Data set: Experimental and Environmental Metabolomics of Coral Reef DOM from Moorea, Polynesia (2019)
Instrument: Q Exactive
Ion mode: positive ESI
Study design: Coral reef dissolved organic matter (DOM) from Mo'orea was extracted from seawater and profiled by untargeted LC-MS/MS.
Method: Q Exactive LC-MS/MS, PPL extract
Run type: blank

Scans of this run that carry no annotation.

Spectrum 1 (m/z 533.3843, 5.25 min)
M/Z Abund
85.1015 19
89.0600 106
91.1282 10
107.0703 12
111.9242 11
115.0524 11
133.0860 50
177.1126 23
195.1234 68
197.2079 11
339.1577 28
363.2750 11
363.3109 527
408.3690 1000
486.5812 13

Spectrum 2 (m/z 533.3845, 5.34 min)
M/Z Abund
85.1016 21
89.0599 106
133.0859 65
177.1125 20
195.1234 74
257.2491 14
339.1587 13
363.3111 559
371.1640 15
408.3694 1000
453.4016 28

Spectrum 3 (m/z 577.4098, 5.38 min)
M/Z Abund
89.0598 136
133.0863 80
177.1133 21
239.1501 64
257.2465 29
371.1624 36
407.3374 401
452.3954 1000
452.4601 36
548.2215 18

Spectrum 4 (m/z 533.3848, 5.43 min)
M/Z Abund
85.1014 19
89.0599 121
133.0861 76
151.0969 11
177.1127 24
195.1230 75
257.2481 11
363.3111 505
371.1643 28
407.3382 11
408.3701 1000
453.3994 68

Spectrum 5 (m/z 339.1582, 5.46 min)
M/Z Abund
142.9389 811
271.0648 38
322.1332 55
339.1583 1000

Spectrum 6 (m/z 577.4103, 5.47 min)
M/Z Abund
85.1017 30
89.0599 210
91.8895 17
99.1177 12
111.8726 10
133.0861 161
142.9388 13
151.0972 11
177.1134 41
239.1494 78
257.2483 30
283.1769 13
301.2755 13
306.8487 11
313.1794 11
371.1647 17
407.3375 506
452.3962 1000
497.4272 111

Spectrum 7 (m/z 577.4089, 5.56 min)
M/Z Abund
85.1015 36
89.0600 246
91.8872 34
107.9043 16
133.0861 166
135.8581 15
177.1124 53
239.1498 84
257.2481 22
283.1752 26
284.1795 21
353.9142 19
371.1629 26
407.3374 481
451.3621 24
452.3971 1000
497.4254 253

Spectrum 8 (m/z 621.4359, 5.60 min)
M/Z Abund
85.1015 22
89.0599 209
127.8933 17
133.0858 149
134.0856 15
177.1125 53
257.2476 28
283.1767 40
357.0878 23
365.1403 20
406.7578 19
451.3640 312
496.4220 1000
541.4479 137

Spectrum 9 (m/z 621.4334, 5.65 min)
M/Z Abund
85.1019 36
89.0599 230
92.9426 23
110.9849 29
114.8407 29
127.9421 27
133.0863 145
177.0620 28
177.1127 36
213.2191 26
216.2665 27
257.2487 61
289.8516 27
292.8372 27
302.6726 32
405.6874 25
451.3637 271
496.4223 1000
541.4529 135
610.6573 29

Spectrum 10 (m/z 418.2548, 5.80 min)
M/Z Abund
83.0493 35
101.0598 174
111.0443 372
129.0547 482
147.0653 269
183.1017 265
197.8921 31
201.1122 1000
252.9200 34
255.1590 41
261.2187 250
311.1493 43
329.1611 146
332.7839 33
373.1576 54
373.2026 882
401.2180 316

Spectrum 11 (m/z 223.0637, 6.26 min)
M/Z Abund
77.0549 125
136.0878 161
138.1031 226
149.0232 193
177.1132 299
185.7927 151
223.0643 1000

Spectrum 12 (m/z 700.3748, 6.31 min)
M/Z Abund
83.0494 292
91.8900 47
105.8975 32
175.0157 106
181.0264 326
184.0461 35
227.0470 132
257.0591 81
272.2161 31
283.1106 107
313.1199 505
331.1335 44
355.0697 50
369.1833 344
391.3015 41
487.1270 114
543.1917 644
599.2559 517
655.3168 1000

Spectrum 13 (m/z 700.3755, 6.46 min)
M/Z Abund
83.0494 216
175.0006 32
175.0160 98
181.0263 249
212.2657 30
227.0469 111
257.0569 50
283.1097 77
313.1195 353
369.1828 293
481.8935 32
487.1293 110
542.2570 38
543.1914 389
599.2546 388
655.3166 1000

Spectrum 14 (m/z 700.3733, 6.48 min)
M/Z Abund
83.0494 132
98.8629 33
109.1397 32
175.0156 75
181.0264 216
227.0475 122
231.0770 47
257.0573 49
283.1098 83
313.1210 428
340.9861 40
361.9827 36
369.1820 220
369.9973 45
381.2704 37
457.1114 40
487.1264 53
543.1902 325
599.2536 527
655.3159 1000

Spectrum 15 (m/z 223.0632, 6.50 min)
M/Z Abund
136.0872 302
140.9616 246
149.0240 545
177.1144 312
223.0648 1000

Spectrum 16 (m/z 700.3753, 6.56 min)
M/Z Abund
78.9236 15
83.0494 172
101.1149 18
135.9693 18
175.0156 41
181.0263 250
227.0474 79
257.0574 48
283.1099 62
290.6992 18
313.1206 256
366.3342 21
369.1818 209
487.1324 67
499.8524 20
530.5472 19
543.1924 292
599.2538 413
655.3171 1000
655.4059 19

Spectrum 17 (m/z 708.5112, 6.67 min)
M/Z Abund
91.8899 28
121.0874 15
194.0028 12
327.0785 106
383.1414 275
439.2039 517
495.2664 1000
495.3410 28
551.3287 571
607.3914 634
663.4547 525

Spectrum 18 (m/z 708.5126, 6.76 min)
M/Z Abund
327.0786 97
383.1407 285
439.2035 544
495.2663 1000
551.3289 491
607.3914 496
663.4540 434

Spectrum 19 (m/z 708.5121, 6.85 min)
M/Z Abund
327.0781 71
383.1409 202
439.2037 416
495.2664 1000
551.3290 467
607.3918 435
663.4543 351
663.5694 14

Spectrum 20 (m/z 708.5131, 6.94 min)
M/Z Abund
139.0745 17
327.0794 46
330.7576 21
383.1414 226
403.1259 15
439.2032 481
495.2668 1000
495.3412 36
544.4212 19
551.3290 594
607.3922 699
663.4554 587

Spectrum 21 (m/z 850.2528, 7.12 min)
M/Z Abund
85.0154 20
91.0576 723
91.8874 43
91.8925 27
107.0115 21
114.0736 30
149.0452 141
163.1148 24
167.0560 200
221.0832 26
223.0638 208
225.0427 214
227.0230 28
239.0945 60
266.9989 36
268.9789 120
280.9983 28
281.0520 102
283.0311 43
285.0102 708
297.0843 43
299.0281 34
299.0622 609
303.0208 87
324.9863 33
341.0189 30
342.9989 35
344.9768 44
355.0253 34
355.0704 1000
359.0293 522
371.1019 177
373.0811 86
429.0910 180
445.1223 47

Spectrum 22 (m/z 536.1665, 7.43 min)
M/Z Abund
91.0575 145
149.0451 169
167.0556 290
221.0846 28
223.0644 48
225.0442 38
239.0953 80
281.0504 115
283.0309 66
297.0838 11
299.0621 1000
341.0166 10
344.9770 186
359.0294 84
415.0374 152
503.1067 49

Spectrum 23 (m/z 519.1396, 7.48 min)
M/Z Abund
91.0575 232
149.0450 211
167.0557 353
221.0850 24
223.0636 28
225.0430 79
239.0950 69
266.9996 27
281.0514 120
283.0311 110
285.0109 10
299.0622 1000
326.9673 11
344.9770 241
359.0297 99
415.0370 97

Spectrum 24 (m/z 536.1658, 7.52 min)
M/Z Abund
91.0575 95
149.0451 208
167.0557 261
221.0846 32
223.0639 39
225.0432 49
239.0952 79
281.0513 140
283.0308 58
299.0621 1000
344.9769 175
359.0291 93
415.0371 133
503.1078 46

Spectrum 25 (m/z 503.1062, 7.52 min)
M/Z Abund
91.0575 249
149.0452 298
167.0558 493
193.8929 10
221.0850 44
239.0951 119
266.9994 20
281.0512 105
283.0306 126
299.0322 18
299.0622 1000
344.9774 260
359.0289 119
415.0367 165

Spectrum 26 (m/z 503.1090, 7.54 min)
M/Z Abund
91.0576 197
94.9524 12
149.0452 285
167.0557 434
221.0843 40
225.0444 21
228.1515 13
239.0952 162
281.0514 120
283.0312 90
299.0622 1000
330.9206 12
336.9746 12
339.1730 15
341.0165 17
344.9767 285
359.0306 117
415.0369 177
439.6933 15
492.2715 13

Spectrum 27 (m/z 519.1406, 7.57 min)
M/Z Abund
91.0575 211
149.0452 221
167.0557 351
221.0851 31
223.0640 35
225.0432 66
227.0224 14
239.0954 81
266.9990 23
281.0514 121
283.0309 116
299.0622 1000
326.9671 11
342.9978 15
344.9771 237
359.0288 93
415.0374 105

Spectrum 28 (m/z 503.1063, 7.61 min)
M/Z Abund
91.0574 259
149.0450 363
167.0558 554
221.0856 41
239.0950 127
281.0506 129
283.0312 99
299.0275 38
299.0622 1000
344.9771 311
359.0300 132
390.8192 17
397.1578 23
415.0374 182
428.1669 19
503.1097 27

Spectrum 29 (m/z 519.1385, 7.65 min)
M/Z Abund
91.0574 203
91.8907 12
149.0451 212
167.0557 351
221.0849 35
223.0645 30
225.0434 58
227.0222 11
239.0953 87
266.9998 24
281.0511 123
283.0306 101
299.0622 1000
324.9863 12
342.9959 17
344.9769 209
359.0295 81
415.0367 97

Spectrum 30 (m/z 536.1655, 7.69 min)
M/Z Abund
91.0575 128
149.0451 177
167.0557 278
221.0847 32
223.0640 48
225.0432 46
239.0952 82
281.0513 130
283.0306 61
297.0827 13
299.0622 1000
326.9650 10
341.0186 10
342.9970 10
344.9771 160
359.0290 93
415.0371 142
503.1075 51

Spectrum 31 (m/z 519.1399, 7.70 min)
M/Z Abund
91.0575 194
149.0452 209
157.0864 13
167.0557 300
221.0846 36
223.0638 60
225.0439 62
239.0951 59
267.0002 24
281.0514 134
283.0311 102
299.0623 1000
344.9755 207
359.0288 96
415.0376 118
497.4577 22

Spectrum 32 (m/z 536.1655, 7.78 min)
M/Z Abund
91.0575 137
149.0451 188
167.0557 274
221.0843 34
223.0636 49
225.0433 52
239.0952 74
281.0510 138
283.0309 62
297.0835 10
299.0621 1000
344.9770 186
359.0291 96
415.0373 135
503.1080 46

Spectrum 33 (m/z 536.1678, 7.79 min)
M/Z Abund
91.0575 144
149.0452 163
167.0557 271
221.0850 32
223.0641 48
225.0433 45
239.0952 81
281.0514 120
283.0312 49
299.0622 1000
341.0186 11
344.9771 162
359.0293 87
415.0370 124
503.1086 51

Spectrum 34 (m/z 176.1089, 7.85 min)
M/Z Abund
82.0528 172
83.0607 14
86.0239 22
93.0449 44
94.0527 180
95.0605 72
96.0443 16
97.0762 31
108.0568 13
108.0684 55
109.0397 26
120.0559 27
126.0425 10
134.0714 462
135.0792 1000
136.0750 14
136.0867 15
148.0870 10
149.0824 12
153.0898 70
161.0826 48
176.1060 544

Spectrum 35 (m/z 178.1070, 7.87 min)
M/Z Abund
81.0451 18
83.0607 35
84.0559 26
86.9118 17
93.0449 31
94.0525 22
95.0606 337
96.0557 237
97.0762 15
98.0713 26
108.0557 36
109.0761 32
110.0715 238
111.0667 29
111.0793 44
112.0872 19
119.0604 25
120.0558 184
121.0634 51
122.0712 68
123.0748 19
124.0869 70
134.0716 32
135.0664 35
136.0748 49
136.0869 229
137.0824 1000
137.1060 19
138.0902 36
149.0820 48
151.0980 43
154.0978 39
161.0824 804
161.1325 28
178.1088 702

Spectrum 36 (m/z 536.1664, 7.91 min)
M/Z Abund
91.0575 140
149.0452 164
167.0557 274
221.0848 27
223.0639 48
225.0432 49
227.0233 15
239.0950 89
281.0513 112
283.0307 58
285.0104 12
297.0826 10
299.0622 1000
324.9863 11
341.0198 13
344.9769 151
359.0290 83
415.0372 128
503.1094 50

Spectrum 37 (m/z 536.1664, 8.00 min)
M/Z Abund
91.0575 151
149.0450 180
167.0557 278
221.0849 37
223.0638 51
225.0430 41
239.0957 65
281.0511 134
283.0314 62
297.0802 11
299.0622 1000
344.9768 156
359.0290 84
415.0379 139
429.4611 10
468.7228 11
503.1058 55

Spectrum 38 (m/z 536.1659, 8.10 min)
M/Z Abund
80.9482 11
91.0575 134
91.8875 12
149.0452 169
167.0558 250
221.0857 43
223.0644 37
225.0435 29
239.0953 60
281.0514 126
283.0301 57
299.0621 1000
343.0010 11
344.9773 155
359.0296 82
367.9900 11
415.0377 141
503.1095 58
519.1389 12

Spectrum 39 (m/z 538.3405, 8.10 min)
M/Z Abund
80.9479 46
90.9769 48
91.0575 136
149.0452 174
151.0416 46
167.0558 267
168.0557 49
169.0527 89
281.0528 58
283.0499 43
283.2834 53
299.0622 546
300.0632 229
301.0596 636
344.9803 55
346.9747 166
361.0268 90
413.3245 1000
417.0350 131
458.3518 103
505.1055 57

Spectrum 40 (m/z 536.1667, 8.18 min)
M/Z Abund
80.9481 12
91.0575 108
149.0450 175
167.0557 253
221.0848 34
223.0643 45
225.0428 35
239.0951 77
281.0511 108
283.0328 59
299.0621 1000
344.9770 162
359.0287 99
393.7138 11
415.0378 118
503.1068 39
